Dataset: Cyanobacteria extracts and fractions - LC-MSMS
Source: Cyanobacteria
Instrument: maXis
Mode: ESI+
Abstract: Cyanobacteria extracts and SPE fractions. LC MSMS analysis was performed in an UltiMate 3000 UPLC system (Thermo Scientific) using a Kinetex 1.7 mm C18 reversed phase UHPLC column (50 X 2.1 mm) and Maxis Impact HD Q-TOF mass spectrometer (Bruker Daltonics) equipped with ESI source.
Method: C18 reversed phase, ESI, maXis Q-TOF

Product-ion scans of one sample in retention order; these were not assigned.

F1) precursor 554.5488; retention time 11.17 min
{"ms2": [[284.2447, 100], [285.2480, 21], [286.2538, 2], [312.2773, 54], [313.2822, 11], [316.3091, 6], [344.3411, 8], [345.3463, 2], [536.5369, 18], [537.5423, 6], [554.5480, 3]]}

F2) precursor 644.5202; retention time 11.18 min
{"ms2": [[576.5322, 100], [577.5363, 37], [578.5391, 4]]}

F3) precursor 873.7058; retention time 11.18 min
{"ms2": [[99.0496, 1], [142.9132, 1], [151.1386, 1], [197.0950, 1], [313.1865, 1], [354.2587, 1], [371.2544, 1], [412.3401, 1], [719.4955, 2], [755.5113, 1], [777.0217, 1], [784.5590, 1], [802.7078, 1], [803.7081, 1], [804.7039, 1], [805.0737, 1], [816.0450, 1], [869.6255, 3], [870.0580, 2], [870.5455, 1], [870.6280, 2], [870.7195, 1], [870.7649, 1], [871.0794, 1], [871.3940, 1], [871.5361, 1], [871.7023, 3], [873.7060, 100]]}

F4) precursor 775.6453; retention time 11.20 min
{"ms2": [[140.9897, 14], [141.9914, 1], [142.9090, 1], [186.1040, 1], [223.0435, 1], [299.0528, 1], [355.0577, 2], [429.0883, 1], [657.6161, 33], [658.6192, 14], [659.6235, 3], [704.5584, 1], [704.6174, 3], [705.6187, 1], [715.6262, 9], [716.6190, 4], [717.6330, 1], [772.0521, 2], [772.5426, 3], [772.6285, 1], [772.6866, 2], [773.0467, 2], [773.5485, 4], [773.6417, 2], [773.7228, 1], [773.8521, 1], [774.0538, 1], [775.6451, 100]]}

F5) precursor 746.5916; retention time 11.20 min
{"ms2": [[156.1151, 4], [678.6031, 100], [679.6051, 53], [680.6125, 12], [681.6127, 2], [700.5819, 4], [743.4516, 4], [743.5373, 5], [743.6741, 3], [744.0350, 5], [744.5308, 4], [744.5837, 2], [744.6669, 2], [744.8472, 40]]}

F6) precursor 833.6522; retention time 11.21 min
{"ms2": [[142.9127, 2], [326.1663, 2], [583.2532, 3], [621.4186, 2], [678.6055, 2], [694.4467, 4], [695.4323, 2], [707.9944, 2], [728.5024, 2], [765.5771, 2], [767.6354, 2], [776.6287, 2], [801.5765, 4], [829.6085, 3], [830.0829, 3], [830.5746, 3], [830.6995, 5], [831.0977, 4], [831.5010, 2], [831.5974, 8], [831.7222, 4], [832.0939, 7], [833.6520, 100]]}

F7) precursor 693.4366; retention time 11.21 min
{"ms2": [[100.0490, 2], [142.9122, 100], [143.9087, 3], [144.9143, 3], [160.9238, 5], [269.2259, 2], [283.2511, 2], [301.1996, 11], [573.4878, 3], [621.4185, 3], [622.4130, 5], [623.4028, 4], [630.5870, 2], [690.4940, 2], [690.6074, 4], [691.1398, 6], [691.4640, 6], [691.5627, 4], [693.4357, 69]]}

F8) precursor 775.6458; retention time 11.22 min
{"ms2": [[82.9754, 1], [140.9892, 12], [141.9912, 1], [142.9129, 1], [223.0413, 1], [284.2884, 1], [299.0522, 1], [355.0561, 2], [359.0206, 1], [636.5822, 1], [657.6180, 24], [658.6215, 13], [659.6251, 2], [675.6292, 1], [704.6134, 2], [705.6256, 1], [715.6262, 7], [716.6254, 3], [717.6299, 1], [772.0422, 1], [772.5583, 2], [772.6830, 1], [773.0464, 1], [773.5444, 3], [773.6670, 1], [773.8299, 1], [774.0574, 1], [775.6465, 100]]}

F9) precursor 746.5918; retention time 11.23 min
{"ms2": [[100.0439, 2], [156.1157, 4], [465.2198, 4], [467.2220, 3], [555.3464, 2], [556.3448, 2], [676.4629, 2], [678.6036, 100], [679.6061, 32], [680.6078, 11], [700.5872, 4], [701.6046, 2], [743.4527, 10], [743.5227, 7], [743.6710, 4], [744.0363, 9], [744.4492, 6], [744.5289, 6], [744.5905, 3], [744.6490, 4], [744.7101, 2], [744.8445, 42]]}

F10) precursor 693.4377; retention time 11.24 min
{"ms2": [[142.9127, 100], [143.9128, 2], [144.9100, 3], [283.2529, 2], [301.1975, 6], [302.2025, 3], [385.2959, 6], [437.1925, 4], [573.4965, 2], [622.4141, 2], [690.5206, 4], [690.6257, 4], [691.1280, 5], [691.4598, 8], [691.5475, 4], [693.4378, 47]]}

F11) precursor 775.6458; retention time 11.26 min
{"ms2": [[140.9901, 9], [284.9938, 1], [355.0614, 1], [356.0569, 1], [371.0893, 1], [429.0767, 1], [597.5840, 1], [604.5619, 3], [605.5574, 1], [636.5813, 2], [657.6169, 29], [658.6208, 13], [659.6137, 4], [704.6198, 2], [705.6222, 2], [712.4946, 1], [715.6191, 7], [716.6254, 3], [717.6146, 1], [758.5189, 1], [772.5496, 4], [772.6774, 1], [773.0515, 2], [773.5511, 4], [773.6285, 2], [773.6937, 1], [774.0623, 1], [775.6446, 100]]}

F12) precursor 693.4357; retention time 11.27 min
{"ms2": [[142.9125, 100], [144.9119, 4], [156.1107, 4], [160.9247, 7], [283.2519, 3], [301.1978, 12], [302.2066, 2], [385.2988, 8], [386.3015, 3], [437.1900, 4], [496.4296, 2], [573.4637, 2], [605.5707, 2], [622.4205, 6], [623.4014, 3], [649.4655, 2], [691.1371, 7], [691.4669, 10], [691.5756, 5], [693.4358, 67]]}

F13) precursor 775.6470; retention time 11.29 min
{"ms2": [[82.9759, 2], [140.9888, 9], [141.9926, 2], [223.0478, 2], [355.0626, 5], [356.0594, 2], [360.0187, 2], [605.5639, 2], [657.6146, 23], [658.6197, 15], [659.6219, 3], [704.6187, 5], [705.6166, 5], [706.6371, 2], [707.4715, 1], [715.6183, 7], [716.6277, 3], [744.0342, 2], [772.5325, 6], [772.6247, 2], [772.6747, 3], [773.0492, 6], [773.5300, 4], [773.6311, 2], [773.6970, 2], [773.8544, 3], [774.0430, 2], [775.6465, 100]]}

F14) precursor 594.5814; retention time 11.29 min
{"ms2": [[208.1873, 6], [224.2208, 8], [225.2237, 3], [236.2203, 93], [237.2243, 18], [250.2382, 3], [252.2517, 11], [253.2575, 3], [254.2331, 10], [255.2364, 5], [264.2541, 100], [265.2571, 22], [278.2690, 2], [280.2835, 3], [282.2656, 18], [283.2689, 6], [292.2870, 20], [293.2901, 4], [310.2986, 3], [312.3135, 2], [320.3218, 5], [321.3244, 3], [546.5582, 3], [558.5587, 6], [576.5717, 12], [577.5728, 5]]}

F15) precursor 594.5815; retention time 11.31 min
{"ms2": [[208.1877, 11], [224.2189, 11], [236.2204, 100], [237.2254, 19], [250.2370, 2], [252.2527, 10], [254.2323, 19], [255.2370, 3], [264.2535, 100], [265.2567, 22], [278.2691, 2], [282.2655, 16], [283.2716, 4], [292.2869, 19], [293.2884, 3], [312.3125, 3], [320.3195, 6], [321.3234, 2], [558.5598, 6], [576.5714, 11], [577.5739, 7]]}

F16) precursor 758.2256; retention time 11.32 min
{"ms2": [[142.9126, 9], [147.0403, 12], [149.0191, 21], [167.0312, 23], [221.0663, 20], [225.0247, 21], [239.0784, 38], [281.0373, 40], [284.9944, 8], [299.0489, 100], [300.0502, 33], [301.0489, 16], [341.0077, 21], [344.9707, 9], [355.0612, 34], [356.0616, 14], [359.0191, 56], [360.0204, 18], [361.0165, 13], [415.0291, 37], [416.0313, 13], [417.0327, 9], [429.0836, 33], [430.0815, 12], [431.0791, 8], [503.1028, 23], [504.1073, 10], [693.4351, 11]]}

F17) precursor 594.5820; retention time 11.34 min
{"ms2": [[208.1866, 14], [209.1888, 3], [222.2060, 3], [224.2203, 13], [226.1995, 3], [236.2210, 100], [237.2233, 20], [250.2355, 3], [252.2531, 10], [254.2328, 16], [255.2372, 3], [264.2539, 85], [265.2566, 18], [282.2654, 15], [283.2690, 3], [292.2874, 14], [293.2888, 4], [310.2986, 4], [320.3218, 5], [340.3477, 4], [546.5587, 2], [558.5579, 4], [576.5696, 12], [577.5727, 6]]}

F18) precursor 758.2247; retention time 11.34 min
{"ms2": [[147.0400, 9], [149.0195, 27], [167.0322, 22], [221.0648, 18], [225.0253, 24], [239.0778, 38], [281.0373, 39], [282.0385, 10], [284.9967, 9], [299.0486, 100], [300.0508, 23], [301.0479, 12], [341.0095, 16], [355.0602, 37], [356.0595, 13], [357.0571, 9], [359.0191, 52], [360.0196, 19], [361.0175, 13], [415.0302, 32], [416.0308, 13], [417.0283, 12], [429.0821, 36], [430.0826, 15], [431.0802, 10], [503.1026, 20], [504.1050, 12], [693.4393, 11]]}

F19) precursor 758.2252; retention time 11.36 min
{"ms2": [[147.0398, 11], [149.0202, 25], [167.0319, 27], [221.0664, 18], [225.0255, 24], [239.0788, 36], [281.0373, 45], [282.0388, 12], [284.9949, 11], [299.0490, 100], [300.0505, 25], [301.0470, 17], [341.0082, 21], [344.9665, 13], [355.0600, 38], [356.0598, 13], [359.0197, 65], [360.0199, 19], [361.0169, 11], [415.0298, 39], [416.0303, 18], [417.0300, 12], [429.0819, 30], [430.0829, 12], [431.0800, 10], [503.1035, 23], [504.1047, 13], [693.4349, 9]]}

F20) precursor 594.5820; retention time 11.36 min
{"ms2": [[196.1849, 5], [208.1867, 33], [209.1918, 4], [222.2027, 5], [224.2200, 15], [225.2245, 4], [226.1995, 7], [236.2203, 100], [237.2231, 17], [240.2153, 2], [252.2536, 9], [254.2318, 19], [255.2332, 3], [264.2540, 77], [265.2566, 13], [280.2867, 2], [282.2644, 15], [283.2716, 3], [292.2854, 15], [293.2909, 3], [310.2970, 3], [320.3199, 3], [340.3451, 3], [558.5596, 4], [559.5594, 3], [576.5704, 17], [577.5748, 11], [578.5771, 2]]}

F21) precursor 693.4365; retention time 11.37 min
{"ms2": [[142.9127, 100], [144.9086, 2], [160.9261, 5], [301.1981, 15], [385.2966, 2], [401.3096, 10], [437.1866, 4], [573.4792, 2], [622.4253, 2], [691.1427, 3], [691.4659, 3], [691.5671, 2], [693.4359, 72]]}

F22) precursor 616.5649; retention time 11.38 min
{"ms2": [[116.0235, 3], [250.2418, 2], [262.2383, 23], [264.2486, 5], [355.0545, 2], [371.9555, 2], [379.1803, 2], [393.0338, 2], [458.3119, 2], [581.5778, 4], [596.5835, 3], [602.5908, 4], [613.5584, 12], [614.4485, 4], [614.5555, 6], [616.5634, 100]]}

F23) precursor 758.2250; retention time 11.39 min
{"ms2": [[147.0403, 10], [149.0197, 23], [167.0320, 24], [221.0664, 18], [225.0249, 22], [239.0775, 34], [281.0372, 37], [282.0370, 8], [284.9962, 9], [299.0490, 100], [300.0500, 24], [301.0480, 16], [341.0080, 18], [344.9662, 13], [355.0606, 34], [356.0608, 12], [359.0191, 54], [360.0199, 18], [361.0186, 10], [415.0305, 31], [416.0298, 12], [417.0272, 9], [429.0827, 25], [430.0841, 11], [431.0821, 8], [503.1037, 23], [504.1040, 11], [693.4348, 10]]}

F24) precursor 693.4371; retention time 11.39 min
{"ms2": [[142.9126, 100], [144.9132, 2], [160.9257, 6], [301.1993, 11], [401.3065, 4], [437.1884, 5], [573.4862, 2], [691.4838, 2], [691.5583, 3], [693.4363, 60]]}

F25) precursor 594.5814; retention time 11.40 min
{"ms2": [[196.1832, 7], [208.1867, 50], [209.1889, 8], [226.1978, 15], [236.2208, 100], [237.2231, 19], [252.2503, 15], [254.2300, 23], [264.2530, 83], [265.2570, 20], [282.2669, 29], [283.2660, 9], [292.2868, 15], [299.2954, 6], [308.2861, 4], [310.2991, 10], [320.3185, 7], [338.3324, 6], [340.3458, 6], [350.3665, 5], [368.3809, 9], [525.3311, 6], [536.5449, 5], [558.5545, 4], [576.5738, 32], [577.5723, 15], [591.5631, 8], [594.5876, 5]]}

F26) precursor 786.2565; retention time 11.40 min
{"ms2": [[142.9134, 42], [527.3237, 13], [616.5675, 12], [646.4384, 8], [647.4414, 10], [648.5916, 13], [717.5641, 7], [719.4533, 100], [720.4565, 51], [720.6093, 11], [721.4501, 12], [722.6293, 38], [723.6295, 15], [782.1896, 7], [782.4955, 7], [782.8650, 28], [783.0475, 8], [783.1348, 12], [783.1987, 57], [783.5411, 49], [783.6462, 29], [783.7258, 9], [783.8723, 16], [784.0497, 8], [784.2030, 38], [784.5268, 17], [784.5790, 21], [784.6796, 30]]}

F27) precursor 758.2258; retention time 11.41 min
{"ms2": [[142.9128, 9], [147.0411, 9], [149.0196, 28], [167.0322, 24], [221.0656, 16], [225.0255, 22], [239.0783, 37], [281.0363, 35], [282.0383, 12], [284.9976, 10], [299.0486, 100], [300.0487, 25], [301.0479, 12], [341.0080, 19], [344.9658, 10], [355.0596, 34], [356.0631, 10], [359.0193, 49], [360.0209, 18], [361.0180, 11], [415.0299, 30], [416.0287, 14], [417.0272, 8], [429.0811, 27], [430.0821, 9], [503.1045, 22], [504.1044, 14], [693.4333, 12]]}

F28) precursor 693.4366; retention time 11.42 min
{"ms2": [[142.9127, 100], [144.9070, 3], [160.9273, 2], [301.2001, 7], [437.1879, 4], [573.4866, 3], [622.4195, 5], [623.4157, 3], [691.1392, 4], [691.4607, 3], [693.4362, 59]]}

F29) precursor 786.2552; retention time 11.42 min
{"ms2": [[142.9120, 44], [527.3278, 6], [621.4048, 6], [646.4429, 5], [647.4545, 8], [648.5938, 6], [651.4240, 6], [655.5905, 6], [717.5656, 15], [719.4521, 100], [720.4517, 36], [720.6133, 31], [721.4752, 6], [721.6201, 23], [722.6368, 24], [764.1950, 5], [764.5174, 8], [782.5744, 8], [782.7101, 8], [782.8690, 40], [783.1984, 62], [783.5413, 67], [783.6500, 20], [783.8745, 28], [784.1349, 9], [784.2016, 17], [784.5810, 22], [784.6715, 21]]}

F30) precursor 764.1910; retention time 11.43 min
{"ms2": [[142.9121, 15], [167.0328, 9], [239.0795, 9], [281.0382, 11], [282.0396, 11], [299.0480, 18], [300.0500, 13], [301.0474, 23], [302.0474, 11], [357.0581, 7], [358.0597, 8], [361.0196, 7], [417.0337, 8], [418.0275, 7], [430.0831, 11], [431.0829, 8], [432.0790, 6], [505.3453, 7], [506.1023, 10], [693.4354, 62], [694.4378, 36], [695.4389, 9], [706.5009, 11], [761.5944, 34], [761.6644, 16], [762.5962, 18], [762.6607, 13], [764.1937, 100]]}

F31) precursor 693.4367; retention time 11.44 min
{"ms2": [[142.9125, 100], [144.9085, 6], [160.9265, 4], [301.1976, 9], [302.2033, 3], [437.1888, 6], [622.4120, 2], [623.4131, 3], [623.5631, 2], [691.1369, 5], [691.4532, 5], [693.4359, 75]]}

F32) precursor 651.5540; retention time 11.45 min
{"ms2": [[310.3041, 1], [581.3889, 1], [648.4541, 2], [648.5847, 1], [649.0809, 1], [649.4537, 4], [649.5311, 2], [649.9617, 1], [651.5546, 100]]}

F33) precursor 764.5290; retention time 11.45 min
{"ms2": [[140.9894, 3], [142.9127, 11], [241.0770, 3], [281.0348, 4], [299.0476, 5], [301.0481, 5], [302.0471, 4], [358.0602, 4], [417.0327, 4], [486.3784, 5], [496.8439, 3], [505.3455, 3], [506.1019, 3], [643.6425, 3], [693.4362, 52], [693.5641, 3], [694.4376, 22], [694.6307, 3], [695.4266, 6], [705.4985, 8], [706.5026, 5], [727.4770, 8], [761.5976, 20], [761.6510, 15], [762.0317, 3], [762.5992, 10], [762.6555, 9], [764.5274, 100]]}

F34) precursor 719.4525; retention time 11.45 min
{"ms2": [[142.9128, 100], [144.9103, 5], [156.1125, 3], [160.9293, 5], [181.0577, 3], [239.2207, 3], [301.1976, 4], [327.2173, 9], [335.2446, 3], [435.3081, 3], [437.1936, 3], [463.2079, 4], [551.5017, 9], [591.4963, 11], [592.4874, 3], [592.5234, 3], [599.5018, 3], [648.5822, 5], [649.4235, 4], [654.5767, 20], [655.5893, 9], [660.5909, 11], [661.5955, 8], [716.6429, 7], [717.4911, 4], [717.5660, 10], [717.6324, 10], [719.4528, 73]]}

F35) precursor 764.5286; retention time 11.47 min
{"ms2": [[142.9117, 9], [299.0503, 3], [357.0508, 2], [380.2378, 3], [438.2834, 2], [525.3447, 3], [525.8531, 2], [579.3605, 2], [580.3730, 2], [692.6070, 2], [693.4362, 29], [693.5714, 4], [693.6100, 4], [694.4431, 13], [694.5655, 2], [694.6249, 3], [695.4420, 3], [705.5013, 5], [706.5093, 5], [727.4902, 8], [728.4929, 3], [737.5015, 3], [761.5723, 3], [761.6332, 13], [762.5507, 3], [762.6273, 7], [762.6678, 7], [764.5290, 100]]}

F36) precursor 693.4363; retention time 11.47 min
{"ms2": [[142.9121, 100], [144.9088, 3], [160.9250, 6], [301.1981, 9], [437.1913, 4], [621.4200, 3], [622.4108, 9], [622.5715, 4], [623.4117, 3], [628.5818, 3], [630.5990, 2], [690.5923, 3], [691.1539, 3], [691.4649, 4], [691.5207, 4], [691.5836, 4], [693.4379, 63]]}

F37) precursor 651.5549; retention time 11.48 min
{"ms2": [[142.9151, 3], [264.2472, 2], [280.2471, 2], [324.3514, 2], [581.3962, 2], [634.6285, 2], [636.5942, 2], [648.1201, 2], [648.4508, 5], [648.5752, 2], [649.4234, 3], [649.5347, 5], [651.5536, 100]]}

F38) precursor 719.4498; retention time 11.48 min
{"ms2": [[142.9122, 100], [144.9097, 11], [160.9246, 8], [239.2191, 3], [301.1907, 3], [327.2192, 8], [437.1850, 4], [551.3161, 4], [551.5058, 10], [552.5123, 7], [591.4961, 12], [592.4892, 7], [599.5063, 6], [607.3967, 4], [648.5862, 6], [649.4495, 5], [651.4294, 5], [654.5842, 40], [655.5925, 13], [660.5833, 15], [661.5873, 11], [716.4619, 6], [716.5534, 6], [716.6340, 7], [717.4704, 4], [717.5143, 10], [717.5782, 12], [719.4537, 72]]}

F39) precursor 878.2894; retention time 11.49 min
{"ms2": [[181.0474, 3], [237.0627, 100], [238.0640, 17], [239.0598, 12], [311.0848, 9], [312.0856, 3], [875.6108, 3]]}

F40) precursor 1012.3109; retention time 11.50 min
{"ms2": [[167.0330, 8], [223.0455, 12], [225.0261, 8], [237.0620, 62], [238.0634, 10], [239.0754, 9], [281.0367, 15], [284.9965, 10], [297.0713, 8], [299.0500, 30], [300.0532, 10], [341.0102, 9], [355.0604, 100], [356.0611, 32], [357.0612, 21], [359.0206, 41], [360.0215, 9], [361.0151, 8], [371.0930, 43], [372.0920, 17], [373.0877, 9], [415.0289, 8], [429.0822, 38], [430.0814, 18], [431.0830, 8], [445.1148, 20], [446.1165, 8], [503.1035, 10]]}

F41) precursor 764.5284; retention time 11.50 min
{"ms2": [[142.9118, 10], [157.0768, 5], [223.0394, 3], [301.0525, 3], [357.0620, 3], [438.2924, 3], [447.2892, 3], [525.3525, 3], [525.8486, 2], [579.3566, 2], [693.4346, 28], [693.6285, 16], [694.4387, 8], [694.6281, 4], [695.4423, 8], [697.5796, 3], [698.5923, 3], [705.5038, 18], [706.5015, 6], [707.5006, 2], [714.5254, 2], [727.4857, 6], [761.5843, 5], [761.6656, 9], [762.5365, 4], [762.5998, 5], [762.6703, 5], [764.5281, 100]]}

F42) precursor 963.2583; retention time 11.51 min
{"ms2": [[147.0387, 9], [149.0199, 25], [167.0321, 30], [221.0661, 30], [225.0247, 32], [239.0770, 56], [240.0809, 12], [281.0373, 32], [282.0383, 8], [284.9975, 9], [295.0895, 9], [299.0489, 100], [300.0487, 25], [301.0459, 9], [341.0078, 17], [355.0612, 72], [356.0615, 24], [357.0579, 10], [359.0192, 65], [360.0188, 16], [361.0153, 10], [415.0304, 30], [416.0319, 12], [429.0823, 54], [430.0828, 20], [431.0791, 14], [503.1047, 21], [505.1060, 9]]}

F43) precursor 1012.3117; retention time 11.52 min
{"ms2": [[223.0454, 10], [225.0252, 6], [237.0627, 60], [238.0641, 12], [239.0756, 10], [281.0378, 12], [284.9969, 15], [297.0723, 7], [299.0497, 40], [300.0511, 9], [301.0474, 7], [341.0077, 12], [355.0606, 100], [356.0612, 34], [357.0580, 19], [359.0194, 39], [360.0206, 11], [361.0168, 6], [371.0927, 47], [372.0937, 20], [373.0836, 10], [415.0285, 9], [429.0836, 37], [430.0819, 17], [431.0811, 9], [445.1142, 17], [446.1158, 7], [503.1036, 8]]}

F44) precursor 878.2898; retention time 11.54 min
{"ms2": [[181.0502, 2], [237.0625, 100], [238.0636, 19], [239.0606, 10], [311.0847, 5]]}

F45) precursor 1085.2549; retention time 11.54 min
{"ms2": [[299.0409, 4], [373.0636, 4], [447.0835, 14], [448.0836, 8], [467.0986, 16], [468.0983, 4], [469.0970, 5], [521.1057, 45], [522.1120, 12], [523.1044, 12], [541.1196, 40], [542.1202, 19], [543.1155, 14], [544.1119, 4], [595.1248, 13], [596.1218, 4], [597.1299, 5], [615.1426, 12], [616.1347, 7], [617.1393, 7], [1017.2695, 100], [1018.2656, 73], [1019.2673, 76], [1020.2660, 40], [1021.2703, 23], [1022.2628, 6], [1023.2662, 4], [1082.2395, 4]]}

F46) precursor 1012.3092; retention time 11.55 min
{"ms2": [[167.0323, 7], [223.0459, 12], [225.0262, 8], [237.0625, 60], [238.0635, 14], [239.0714, 9], [281.0374, 12], [284.9967, 14], [297.0692, 8], [299.0498, 41], [300.0492, 8], [341.0070, 10], [355.0601, 100], [356.0608, 35], [357.0588, 22], [359.0190, 36], [360.0206, 10], [361.0185, 7], [371.0917, 48], [372.0908, 15], [373.0845, 11], [415.0339, 6], [429.0825, 40], [430.0823, 15], [431.0809, 12], [445.1146, 18], [446.1131, 6], [503.1037, 9]]}

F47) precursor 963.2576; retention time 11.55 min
{"ms2": [[147.0403, 11], [149.0188, 26], [167.0320, 26], [221.0661, 29], [225.0252, 40], [239.0781, 60], [240.0795, 13], [281.0372, 38], [282.0393, 9], [284.9970, 15], [295.0918, 10], [299.0488, 100], [300.0495, 21], [301.0464, 12], [341.0074, 20], [355.0605, 84], [356.0595, 24], [357.0581, 19], [359.0184, 66], [360.0187, 17], [361.0164, 14], [415.0292, 33], [416.0310, 11], [429.0820, 59], [430.0826, 24], [431.0807, 12], [503.1021, 20], [504.1043, 12]]}

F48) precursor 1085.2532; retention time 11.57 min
{"ms2": [[150.9884, 3], [373.0674, 4], [447.0872, 16], [448.0883, 7], [467.0962, 15], [468.0995, 6], [521.1055, 40], [522.1083, 17], [523.1074, 18], [524.1029, 3], [541.1163, 44], [542.1205, 20], [543.1149, 19], [544.1124, 4], [595.1273, 15], [596.1304, 6], [597.1207, 4], [615.1370, 13], [616.1393, 5], [617.1376, 3], [1017.2662, 100], [1018.2668, 75], [1019.2678, 70], [1020.2635, 43], [1021.2633, 22], [1022.2639, 10], [1081.2178, 3], [1082.2428, 3]]}

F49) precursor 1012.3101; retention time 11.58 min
{"ms2": [[167.0328, 5], [223.0459, 12], [225.0259, 7], [237.0623, 63], [238.0636, 12], [239.0785, 9], [281.0362, 9], [284.9976, 13], [297.0692, 6], [299.0482, 31], [300.0486, 8], [301.0478, 5], [341.0076, 11], [355.0609, 100], [356.0615, 31], [357.0610, 14], [359.0199, 34], [360.0195, 12], [371.0920, 44], [372.0941, 14], [373.0869, 9], [415.0320, 6], [429.0828, 37], [430.0837, 14], [431.0822, 9], [445.1161, 16], [446.1151, 6], [503.1052, 8]]}

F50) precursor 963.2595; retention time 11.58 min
{"ms2": [[147.0389, 12], [149.0194, 30], [167.0322, 27], [221.0665, 26], [225.0255, 30], [239.0782, 50], [240.0789, 12], [281.0367, 34], [282.0385, 11], [284.9966, 13], [295.0899, 12], [299.0498, 100], [300.0489, 24], [301.0479, 15], [341.0075, 24], [355.0610, 72], [356.0612, 34], [357.0589, 15], [359.0195, 72], [360.0197, 25], [361.0181, 12], [415.0304, 28], [416.0322, 11], [429.0826, 52], [430.0831, 21], [431.0805, 10], [503.1028, 18], [504.1039, 12]]}

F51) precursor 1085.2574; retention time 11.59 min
{"ms2": [[150.9914, 4], [225.0155, 5], [447.0870, 20], [448.0848, 8], [449.0833, 5], [467.0976, 17], [468.0970, 9], [469.0933, 5], [521.1049, 50], [522.1032, 14], [523.1046, 13], [524.1121, 4], [541.1162, 52], [542.1195, 25], [543.1218, 10], [595.1247, 12], [596.1317, 15], [615.1338, 16], [616.1365, 10], [617.1310, 5], [1017.2700, 100], [1018.2700, 85], [1019.2657, 86], [1020.2674, 48], [1021.2568, 19], [1022.2720, 13], [1081.2151, 4], [1082.2410, 9]]}
